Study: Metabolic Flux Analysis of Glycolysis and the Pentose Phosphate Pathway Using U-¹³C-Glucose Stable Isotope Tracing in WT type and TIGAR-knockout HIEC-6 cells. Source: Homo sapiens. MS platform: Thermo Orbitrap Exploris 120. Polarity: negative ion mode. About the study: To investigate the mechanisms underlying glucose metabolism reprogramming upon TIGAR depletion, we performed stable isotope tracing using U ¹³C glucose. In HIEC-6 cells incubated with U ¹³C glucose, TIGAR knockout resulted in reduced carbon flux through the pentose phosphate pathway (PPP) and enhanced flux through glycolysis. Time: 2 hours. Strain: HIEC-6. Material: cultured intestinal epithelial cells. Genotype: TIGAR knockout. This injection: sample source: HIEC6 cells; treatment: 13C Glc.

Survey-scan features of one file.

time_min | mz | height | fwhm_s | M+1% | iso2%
6.68 | 199.8510 | 8.1e5 | 5 | - | -
6.69 | 132.9002 | 4.0e5 | 6 | - | -
6.70 | 168.9893 | 3.5e5 | 7 | - | -
6.70 | 117.9287 | 1.5e6 | 4 | - | -
6.70 | 192.9114 | 1.1e6 | 8 | - | -
6.70 | 191.9838 | 4.8e5 | 1 | - | -
6.71 | 194.9001 | 1.7e5 | 6 | - | -
6.72 | 176.8955 | 8.8e5 | 1 | - | -
6.72 | 118.9269 | 4.2e5 | 2 | - | -
6.73 | 292.8367 | 3.9e5 | 7 | - | -
6.74 | 99.9257 | 4.1e5 | 7 | - | -
6.74 | 191.9838 | 5.0e5 | 2 | - | -
6.75 | 340.7960 | 1.7e5 | 8 | - | -
6.75 | 276.8205 | 4.1e5 | 8 | - | -
6.75 | 296.8293 | 2.4e5 | 7 | - | -
6.76 | 200.8512 | 1.7e5 | 4 | - | -
6.76 | 135.8948 | 8.5e5 | 2 | - | -
6.76 | 402.9949 | 4.4e5 | 4 | 13 | -
6.76 | 601.0090 | 3.0e5 | 4 | 20 | -
6.77 | 579.0270 | 1.7e6 | 4 | 16 | 5
6.77 | 585.0472 | 8.0e5 | 4 | 13 | 4
6.77 | 191.9839 | 5.3e5 | 1 | - | -
6.77 | 201.0255 | 2.8e5 | 1 | - | -
6.77 | 176.8952 | 1.1e6 | 2 | - | -
6.77 | 158.9390 | 8.8e5 | 1 | - | -
6.77 | 114.9341 | 7.6e5 | 2 | - | -
6.77 | 137.8918 | 3.2e5 | 14 | - | -
6.78 | 177.9031 | 3.5e5 | 25 | - | -
6.79 | 191.9839 | 5.3e5 | 1 | - | -
6.79 | 132.9002 | 3.7e5 | 2 | - | -
6.79 | 177.8953 | 1.8e5 | 6 | - | -
6.79 | 131.0826 | 7.0e5 | 2 | - | -
6.79 | 99.9257 | 3.8e5 | 5 | - | -
6.80 | 96.9696 | 3.3e5 | 2 | - | -
6.80 | 201.0255 | 2.6e5 | 37 | - | -
6.80 | 158.9391 | 8.7e5 | 7 | - | -
6.80 | 114.9341 | 7.8e5 | 3 | - | -
6.81 | 117.9287 | 1.8e6 | 8 | - | -
6.81 | 173.1044 | 1.6e6 | 2 | - | -
6.81 | 176.8953 | 1.3e6 | 3 | - | -
6.82 | 192.9114 | 1.5e6 | 13 | - | -
6.82 | 194.9002 | 2.0e5 | 5 | - | -
6.82 | 96.9696 | 3.3e5 | 7 | - | -
6.82 | 177.8952 | 1.9e5 | 3 | - | -
6.82 | 173.1044 | 1.8e6 | 1 | - | -
6.82 | 131.0826 | 9.4e5 | 4 | - | -
6.82 | 290.0431 | 3.3e5 | 7 | 11 | -
6.83 | 255.1075 | 2.6e5 | 7 | - | -
6.84 | 289.0452 | 1.9e5 | 8 | - | -
6.84 | 191.9839 | 5.3e5 | 4 | - | -
6.85 | 141.0169 | 9.2e5 | 1 | - | -
6.85 | 135.8949 | 6.4e5 | 1 | - | -
6.85 | 168.9894 | 3.6e5 | 7 | - | -
6.85 | 174.1078 | 1.7e5 | 6 | - | -
6.85 | 190.9860 | 2.2e5 | 14 | - | -
6.85 | 194.9005 | 2.1e5 | 6 | - | -
6.86 | 117.9287 | 1.8e6 | 1 | - | -
6.86 | 176.8953 | 1.4e6 | 2 | - | -
6.86 | 114.9341 | 8.8e5 | 2 | - | -
6.86 | 99.9257 | 4.0e5 | 5 | - | -
6.87 | 194.9002 | 2.2e5 | 12 | - | -
6.88 | 158.9391 | 8.9e5 | 6 | - | -
6.88 | 114.9341 | 7.9e5 | 7 | - | -
6.89 | 191.9839 | 5.3e5 | 2 | - | -
6.89 | 141.0169 | 9.6e5 | 1 | - | -
6.91 | 132.9002 | 3.7e5 | 4 | - | -
6.93 | 135.8948 | 8.5e5 | 5 | - | -
6.93 | 168.9893 | 3.5e5 | 2 | - | -
6.93 | 194.9090 | 4.6e5 | 1 | - | -
6.94 | 191.9839 | 5.7e5 | 4 | - | -
6.94 | 238.9688 | 1.9e5 | 100 | - | -
6.96 | 216.8567 | 1.6e5 | 1 | 18 | -
6.96 | 132.9002 | 3.6e5 | 5 | - | -
6.96 | 176.8953 | 9.2e5 | 2 | - | -
6.96 | 158.9391 | 8.7e5 | 2 | - | -
6.96 | 78.9590 | 3.0e5 | 5 | - | -
6.98 | 191.9839 | 5.3e5 | 2 | - | -
6.98 | 199.8510 | 4.4e5 | 5 | - | -
6.99 | 99.9257 | 3.8e5 | 6 | - | -
6.99 | 292.8367 | 2.8e5 | 9 | - | -
6.99 | 370.9227 | 2.1e5 | 21 | - | -
6.99 | 369.9250 | 1.7e5 | 92 | - | -
7.00 | 276.8205 | 3.5e5 | 10 | - | -
7.00 | 141.0169 | 9.7e5 | 5 | - | -
7.00 | 116.9725 | 1.9e5 | 22 | - | -
7.00 | 158.9391 | 8.5e5 | 1 | - | -
7.00 | 191.9838 | 5.4e5 | 2 | - | -
7.01 | 236.9712 | 1.1e6 | 113 | - | -
7.01 | 137.8919 | 3.0e5 | 17 | - | -
7.01 | 296.8293 | 2.0e5 | 9 | - | -
7.03 | 235.9790 | 1.6e5 | 92 | - | -
7.04 | 99.9257 | 3.7e5 | 3 | - | -
7.04 | 145.0982 | 5.8e5 | 1 | - | -
7.04 | 190.9860 | 2.4e5 | 51 | - | -
7.05 | 158.9391 | 8.9e5 | 4 | - | -
7.05 | 191.9839 | 5.6e5 | 5 | - | -
7.05 | 118.9328 | 1.7e5 | 33 | - | -
7.06 | 114.9341 | 8.1e5 | 3 | - | -
7.06 | 141.0169 | 9.1e5 | 5 | - | -
7.07 | 194.9091 | 5.3e5 | 1 | - | -
7.07 | 168.9898 | 3.0e5 | 2 | - | -
7.08 | 194.8999 | 2.3e5 | 5 | - | -
7.08 | 314.9302 | 2.0e5 | 13 | - | -
7.09 | 176.8953 | 1.5e6 | 3 | - | -
7.09 | 99.9257 | 4.1e5 | 5 | - | -
7.09 | 132.9002 | 4.0e5 | 8 | - | -
7.10 | 192.9114 | 1.7e6 | 6 | - | -
7.10 | 236.9528 | 9.5e5 | 13 | - | -
7.10 | 304.9790 | 5.2e5 | 18 | - | -
7.11 | 117.9287 | 1.8e6 | 30 | - | -
7.11 | 114.9341 | 9.1e5 | 4 | - | -
7.11 | 191.9839 | 5.4e5 | 1 | - | -
7.11 | 227.1013 | 2.3e5 | 8 | - | -
7.11 | 321.0602 | 2.3e5 | 9 | - | -
7.11 | 322.0581 | 5.1e5 | 10 | - | -
7.11 | 262.0369 | 2.2e5 | 8 | 12 | -
7.11 | 261.0391 | 2.1e5 | 9 | 11 | 48
7.11 | 274.8800 | 2.0e5 | 46 | - | -
7.11 | 408.1423 | 1.7e5 | 6 | - | -
7.12 | 176.8953 | 1.6e6 | 2 | - | -
7.12 | 273.8831 | 5.8e5 | 60 | - | -
7.12 | 177.9031 | 4.7e5 | 15 | - | -
7.12 | 100.9336 | 1.9e5 | 6 | - | -
7.12 | 115.9207 | 1.7e5 | 8 | - | -
7.13 | 191.9839 | 5.2e5 | 2 | - | -
7.13 | 78.9590 | 2.5e5 | 24 | - | -
7.13 | 284.9196 | 1.9e5 | 8 | - | -
7.13 | 196.9027 | 6.6e5 | 34 | - | -
7.13 | 238.9128 | 2.9e5 | 14 | - | -
7.14 | 158.9391 | 8.7e5 | 6 | - | -
7.14 | 118.9269 | 5.1e5 | 4 | - | -
7.14 | 194.9002 | 2.4e5 | 4 | - | -
7.14 | 237.9528 | 1.8e5 | 11 | 10 | -
7.14 | 135.8948 | 8.2e5 | 9 | - | -
7.14 | 177.8953 | 2.2e5 | 14 | - | -
7.15 | 114.9341 | 8.1e5 | 2 | - | -
7.16 | 118.9269 | 4.6e5 | 4 | - | -
7.16 | 192.9114 | 1.7e6 | 11 | - | -
7.16 | 194.9006 | 2.5e5 | 5 | - | -
7.16 | 199.8510 | 2.5e5 | 4 | - | -
7.17 | 194.9091 | 5.5e5 | 1 | - | -
7.19 | 99.9257 | 4.0e5 | 8 | - | -
7.19 | 199.8510 | 2.9e5 | 2 | - | -
7.20 | 194.9001 | 1.9e5 | 7 | - | -
7.20 | 176.8953 | 1.2e6 | 3 | - | -
7.20 | 114.9341 | 8.2e5 | 2 | - | -
7.23 | 114.9341 | 7.2e5 | 1 | - | -
7.23 | 132.9002 | 3.8e5 | 3 | - | -
7.24 | 176.8953 | 1.1e6 | 3 | - | -
7.24 | 191.9839 | 5.2e5 | 6 | - | -
7.24 | 194.9011 | 1.8e5 | 4 | - | -
7.25 | 118.9269 | 4.5e5 | 6 | - | -
7.26 | 135.8948 | 7.5e5 | 2 | 9 | -
7.26 | 199.8510 | 3.7e5 | 4 | - | -
7.27 | 158.9391 | 9.2e5 | 5 | - | -
7.27 | 141.0169 | 8.9e5 | 7 | - | -
7.28 | 114.9341 | 7.1e5 | 2 | - | -
7.28 | 238.8357 | 2.3e5 | 138 | - | -
7.29 | 199.8510 | 3.9e5 | 2 | - | -
7.30 | 118.9269 | 4.1e5 | 7 | - | -
7.31 | 199.8510 | 3.9e5 | 1 | - | -
7.33 | 176.8953 | 8.2e5 | 3 | - | -
7.35 | 191.9838 | 4.9e5 | 1 | - | -
7.35 | 295.8311 | 8.1e5 | 47 | - | -
7.35 | 199.8510 | 3.8e5 | 3 | - | -
7.36 | 158.9391 | 9.3e5 | 3 | - | -
7.36 | 137.8918 | 2.7e5 | 6 | - | -
7.36 | 192.9114 | 8.4e5 | 1 | - | -
7.37 | 176.8953 | 7.4e5 | 5 | - | -
7.37 | 158.9391 | 8.8e5 | 3 | - | -
7.37 | 114.9341 | 6.7e5 | 2 | - | -
7.37 | 194.9092 | 3.1e5 | 1 | - | -
7.38 | 217.8539 | 1.6e6 | 17 | - | -
7.38 | 191.9839 | 4.9e5 | 4 | - | -
7.38 | 132.9002 | 3.7e5 | 2 | - | -
7.38 | 276.8205 | 3.5e5 | 48 | - | -
7.38 | 99.9257 | 3.3e5 | 8 | - | -
7.39 | 135.8948 | 8.2e5 | 5 | - | -
7.39 | 199.8510 | 4.0e5 | 2 | - | -
7.41 | 292.8367 | 3.2e5 | 43 | 20 | -
7.42 | 114.9341 | 6.3e5 | 2 | - | -
7.43 | 158.9391 | 9.2e5 | 5 | 4 | -
7.43 | 191.9838 | 5.0e5 | 3 | - | -
7.43 | 176.8956 | 5.8e5 | 2 | - | -
7.43 | 99.9257 | 3.8e5 | 5 | - | -
7.43 | 199.8510 | 3.7e5 | 4 | - | -
7.43 | 240.8707 | 2.7e5 | 57 | - | -
7.43 | 137.8918 | 2.4e5 | 2 | - | -
7.44 | 132.9002 | 3.6e5 | 2 | - | -
7.44 | 117.9287 | 1.5e6 | 11 | - | -
7.44 | 135.8948 | 8.2e5 | 12 | - | -
7.44 | 114.9341 | 6.6e5 | 8 | - | -
7.44 | 340.7960 | 2.8e5 | 21 | - | -
7.45 | 338.7953 | 2.2e5 | 20 | - | -
7.46 | 238.8701 | 2.1e5 | 24 | - | -
7.46 | 234.8722 | 1.8e5 | 21 | - | -
7.47 | 237.8712 | 2.0e5 | 22 | - | -
7.47 | 168.9897 | 2.9e5 | 1 | - | -
7.48 | 199.8510 | 4.0e5 | 4 | - | -
7.49 | 141.0169 | 8.9e5 | 6 | - | -
7.49 | 334.7975 | 1.7e5 | 20 | - | -
7.50 | 176.8953 | 5.8e5 | 2 | - | -
7.50 | 137.8918 | 2.4e5 | 2 | - | -
7.50 | 132.9002 | 3.5e5 | 2 | - | -
7.50 | 296.8293 | 2.2e5 | 46 | - | -
7.52 | 337.7965 | 1.9e5 | 24 | - | -
7.53 | 192.9114 | 7.1e5 | 6 | - | -
7.53 | 176.8953 | 6.1e5 | 8 | - | -
7.53 | 177.9031 | 2.0e5 | 33 | - | -
7.53 | 132.9002 | 3.5e5 | 2 | - | -
7.54 | 199.8510 | 3.6e5 | 1 | - | -
7.55 | 137.8918 | 2.6e5 | 3 | - | -
7.56 | 191.9838 | 4.9e5 | 6 | - | -
7.57 | 99.9257 | 3.3e5 | 5 | - | -
7.57 | 132.9002 | 3.4e5 | 3 | - | -
7.57 | 158.9391 | 8.6e5 | 4 | 2 | -
7.57 | 191.9838 | 4.6e5 | 4 | - | -
7.58 | 114.9341 | 6.6e5 | 5 | - | -
7.59 | 141.0169 | 8.6e5 | 4 | - | -
7.60 | 158.9391 | 8.2e5 | 1 | - | -
7.61 | 78.9590 | 2.2e5 | 12 | - | -
7.62 | 158.9391 | 8.7e5 | 1 | - | -
7.62 | 199.8510 | 4.0e5 | 10 | - | -
7.62 | 211.9292 | 2.3e5 | 66 | - | -
7.63 | 141.0169 | 8.5e5 | 2 | - | -
7.63 | 192.9114 | 6.4e5 | 4 | - | -
7.63 | 137.8918 | 2.5e5 | 1 | - | -
7.63 | 158.9391 | 8.6e5 | 3 | - | -
7.64 | 114.9342 | 6.6e5 | 2 | - | -
7.65 | 132.9002 | 3.7e5 | 5 | - | -
7.65 | 99.9257 | 3.0e5 | 6 | - | -
7.65 | 137.8918 | 2.6e5 | 4 | - | -
7.66 | 141.0169 | 8.6e5 | 3 | - | -
7.66 | 135.8948 | 7.4e5 | 1 | - | -
7.66 | 176.8952 | 6.5e5 | 1 | - | -
7.67 | 191.9838 | 4.4e5 | 3 | - | -
7.68 | 135.8948 | 7.6e5 | 5 | - | -
7.69 | 176.8953 | 6.0e5 | 6 | - | -
7.70 | 158.9391 | 9.6e5 | 2 | - | -
7.70 | 141.0169 | 9.2e5 | 2 | - | -
7.71 | 176.8955 | 5.4e5 | 2 | - | -
7.71 | 201.0255 | 2.1e5 | 25 | - | -
7.71 | 78.9590 | 2.2e5 | 1 | - | -
7.72 | 99.9257 | 2.8e5 | 1 | - | -
7.73 | 114.9341 | 6.1e5 | 2 | - | -
7.73 | 538.8948 | 1.7e5 | 28 | - | -
7.73 | 191.9838 | 4.1e5 | 1 | - | -
7.74 | 195.9058 | 1.8e6 | 7 | - | -
7.74 | 223.0283 | 6.1e5 | 69 | - | -
7.74 | 99.9257 | 3.0e5 | 1 | - | -
7.74 | 233.8671 | 2.3e5 | 108 | - | -
7.75 | 135.8948 | 7.2e5 | 2 | - | -
7.75 | 191.9838 | 4.2e5 | 2 | - | -
7.76 | 158.9391 | 8.5e5 | 8 | - | -
7.77 | 168.9894 | 4.2e5 | 20 | - | -
7.77 | 114.9341 | 6.2e5 | 7 | - | -
7.77 | 199.8510 | 3.5e5 | 1 | - | -
7.77 | 481.9761 | 1.8e5 | 21 | - | -
7.78 | 132.9002 | 3.3e5 | 3 | - | -
7.79 | 176.8953 | 5.3e5 | 9 | - | -
7.79 | 191.9838 | 4.1e5 | 3 | - | -
7.80 | 199.8510 | 3.1e5 | 4 | - | -
7.82 | 132.9002 | 3.4e5 | 2 | - | -
7.82 | 137.8918 | 2.3e5 | 8 | - | -
7.83 | 99.9257 | 2.9e5 | 1 | - | -
7.84 | 135.8948 | 7.5e5 | 3 | - | -
7.84 | 191.9838 | 4.2e5 | 2 | - | -
7.85 | 141.0169 | 8.6e5 | 2 | - | -
7.85 | 137.8918 | 2.6e5 | 2 | - | -
7.86 | 141.0169 | 8.8e5 | 5 | - | -
7.86 | 135.8948 | 7.2e5 | 3 | - | -
7.86 | 191.9838 | 4.3e5 | 2 | - | -
7.86 | 190.9860 | 2.0e5 | 17 | - | -
7.87 | 99.9257 | 3.0e5 | 9 | - | -
7.89 | 195.9058 | 1.6e6 | 1 | - | -
7.89 | 158.9391 | 8.7e5 | 4 | - | -
7.89 | 192.9114 | 6.0e5 | 10 | - | -
7.90 | 199.8510 | 3.1e5 | 1 | - | -
7.90 | 114.9341 | 6.1e5 | 3 | - | -
7.90 | 191.9838 | 4.2e5 | 3 | - | -
7.92 | 141.0170 | 8.4e5 | 2 | - | -
7.92 | 135.8948 | 7.4e5 | 2 | - | -
7.93 | 114.9341 | 5.8e5 | 1 | - | -
7.94 | 191.9838 | 4.3e5 | 3 | - | -
7.94 | 211.9292 | 1.9e5 | 5 | - | -
7.94 | 158.9391 | 9.1e5 | 8 | - | -
7.94 | 199.8510 | 2.9e5 | 3 | - | -
7.94 | 137.8918 | 2.4e5 | 5 | - | -
7.95 | 195.9058 | 1.6e6 | 2 | - | -
7.95 | 217.8539 | 1.1e6 | 33 | - | -
7.96 | 135.8948 | 6.9e5 | 4 | - | -
7.98 | 176.8953 | 4.8e5 | 5 | - | -
7.98 | 99.9257 | 3.0e5 | 1 | - | -
7.98 | 114.9341 | 6.0e5 | 5 | - | -
7.98 | 192.9114 | 5.3e5 | 7 | - | -
7.99 | 199.8510 | 2.7e5 | 2 | - | -
7.99 | 78.9590 | 1.7e5 | 8 | - | -
7.99 | 114.9343 | 5.7e5 | 2 | - | -
8.00 | 141.0169 | 9.0e5 | 4 | - | -
8.00 | 191.9838 | 4.3e5 | 4 | - | -
8.03 | 199.8510 | 2.5e5 | 3 | - | -
8.04 | 137.8918 | 2.5e5 | 4 | - | -
8.04 | 158.9391 | 8.4e5 | 1 | - | -
8.05 | 135.8948 | 7.4e5 | 4 | - | -
8.05 | 141.0169 | 9.4e5 | 3 | - | -
8.05 | 114.9341 | 5.9e5 | 3 | - | -
8.05 | 176.8953 | 4.5e5 | 4 | - | -
8.05 | 132.9002 | 3.3e5 | 2 | - | -
8.06 | 195.9058 | 1.4e6 | 2 | - | -
8.07 | 158.9391 | 8.5e5 | 7 | - | -
8.07 | 137.8918 | 2.3e5 | 2 | 12 | -
8.09 | 137.8918 | 2.4e5 | 6 | - | -
8.10 | 132.9002 | 3.0e5 | 1 | - | -
8.11 | 114.9341 | 5.7e5 | 3 | - | -
8.11 | 141.0169 | 9.0e5 | 2 | - | -
8.11 | 176.8953 | 4.1e5 | 2 | - | -
8.13 | 211.9292 | 2.2e5 | 10 | - | -
8.14 | 195.9058 | 1.3e6 | 2 | - | -
8.14 | 114.9341 | 5.8e5 | 1 | - | -
8.14 | 99.9257 | 2.9e5 | 9 | - | -
8.14 | 192.9114 | 4.9e5 | 5 | - | -
8.15 | 135.8948 | 7.0e5 | 5 | - | -
8.15 | 191.9838 | 3.2e5 | 3 | - | -
8.16 | 114.9341 | 5.7e5 | 3 | - | -
8.16 | 199.8510 | 2.2e5 | 5 | - | -
8.16 | 73.0295 | 1.8e5 | 29 | - | -
8.16 | 190.9860 | 1.7e5 | 16 | - | -
8.17 | 132.9002 | 3.2e5 | 3 | - | -
8.18 | 117.9287 | 1.2e6 | 1 | - | -
8.18 | 195.9058 | 1.3e6 | 13 | - | -
8.18 | 137.8918 | 2.2e5 | 2 | - | -
8.19 | 176.8953 | 4.0e5 | 3 | - | -
8.21 | 168.9893 | 4.4e5 | 3 | - | -
8.21 | 191.9838 | 3.5e5 | 1 | - | -
8.22 | 117.9287 | 1.3e6 | 10 | - | -
8.22 | 176.8953 | 4.2e5 | 2 | - | -
8.22 | 211.9292 | 2.1e5 | 5 | - | -
8.22 | 118.9269 | 3.4e5 | 29 | - | -
8.22 | 73.0295 | 1.6e5 | 7 | - | -
8.23 | 132.9002 | 3.4e5 | 2 | - | -
8.24 | 192.9114 | 4.6e5 | 6 | - | -
8.26 | 132.9002 | 3.0e5 | 3 | - | -
8.26 | 137.8918 | 2.4e5 | 3 | - | -
8.26 | 99.9257 | 2.7e5 | 4 | - | -
8.28 | 191.9838 | 3.0e5 | 2 | - | -
8.28 | 137.8918 | 2.3e5 | 1 | - | -
8.28 | 158.9391 | 8.7e5 | 4 | - | -
8.28 | 211.9292 | 2.1e5 | 25 | - | -
8.29 | 135.8948 | 7.0e5 | 4 | - | -
8.30 | 192.9114 | 4.3e5 | 4 | - | -
8.30 | 137.8918 | 2.7e5 | 1 | 8 | -
8.31 | 191.9838 | 3.1e5 | 4 | - | -
8.32 | 137.8918 | 2.5e5 | 7 | - | -
8.32 | 135.8948 | 7.1e5 | 3 | - | -
8.32 | 99.9257 | 2.6e5 | 4 | - | -
8.34 | 168.9897 | 3.9e5 | 2 | - | -
8.36 | 234.9758 | 1.7e6 | 2 | - | -
8.36 | 158.9391 | 8.7e5 | 6 | - | -
8.36 | 114.9341 | 5.5e5 | 6 | - | -
8.36 | 168.9893 | 4.6e5 | 2 | - | -
8.36 | 192.9114 | 3.8e5 | 6 | - | -
8.37 | 135.8948 | 6.8e5 | 3 | - | -
8.37 | 176.8952 | 3.3e5 | 2 | - | -
8.38 | 99.9257 | 2.6e5 | 3 | - | -
8.38 | 191.9838 | 3.0e5 | 4 | - | -
8.39 | 199.8510 | 1.9e5 | 9 | - | -
8.40 | 176.8953 | 3.4e5 | 2 | - | -
8.40 | 132.9002 | 3.0e5 | 3 | - | -
8.42 | 158.9391 | 8.5e5 | 4 | - | -
8.43 | 192.9114 | 3.5e5 | 5 | - | -
8.45 | 114.9341 | 5.3e5 | 4 | - | -
8.45 | 99.9257 | 2.5e5 | 2 | - | -
8.45 | 176.8953 | 3.0e5 | 2 | - | -
8.47 | 114.9341 | 5.2e5 | 6 | - | -
8.47 | 132.9002 | 3.0e5 | 4 | - | -
8.48 | 234.9758 | 1.6e6 | 6 | - | -
8.48 | 168.9894 | 4.8e5 | 1 | - | -
8.48 | 114.9342 | 4.4e5 | 2 | - | -
8.48 | 176.8953 | 3.1e5 | 4 | - | -
8.51 | 141.0169 | 8.1e5 | 3 | - | -
8.51 | 135.8948 | 6.6e5 | 4 | - | -
8.51 | 99.9257 | 2.6e5 | 9 | - | -
8.51 | 165.8373 | 1.6e5 | 15 | - | -
8.53 | 132.9002 | 3.1e5 | 4 | - | -
8.55 | 135.8948 | 7.0e5 | 2 | - | -
8.55 | 168.9893 | 4.8e5 | 2 | - | -
8.56 | 98.9490 | 1.8e5 | 14 | - | -
8.56 | 191.9838 | 2.5e5 | 3 | - | -
8.57 | 235.9737 | 1.8e6 | 25 | - | -
8.58 | 234.9758 | 1.4e6 | 1 | - | -
8.58 | 176.8953 | 2.4e5 | 2 | - | -
8.58 | 92.9280 | 2.0e5 | 24 | - | -
8.59 | 141.0169 | 7.6e5 | 4 | - | -
8.59 | 217.8539 | 5.7e5 | 46 | - | -
8.59 | 168.9893 | 4.9e5 | 2 | - | -
8.60 | 192.9114 | 2.9e5 | 3 | - | -
8.60 | 137.8918 | 2.4e5 | 15 | - | -
8.60 | 234.9758 | 1.4e6 | 42 | - | -
8.61 | 168.9894 | 5.0e5 | 2 | - | -
8.62 | 99.9257 | 2.3e5 | 2 | - | -
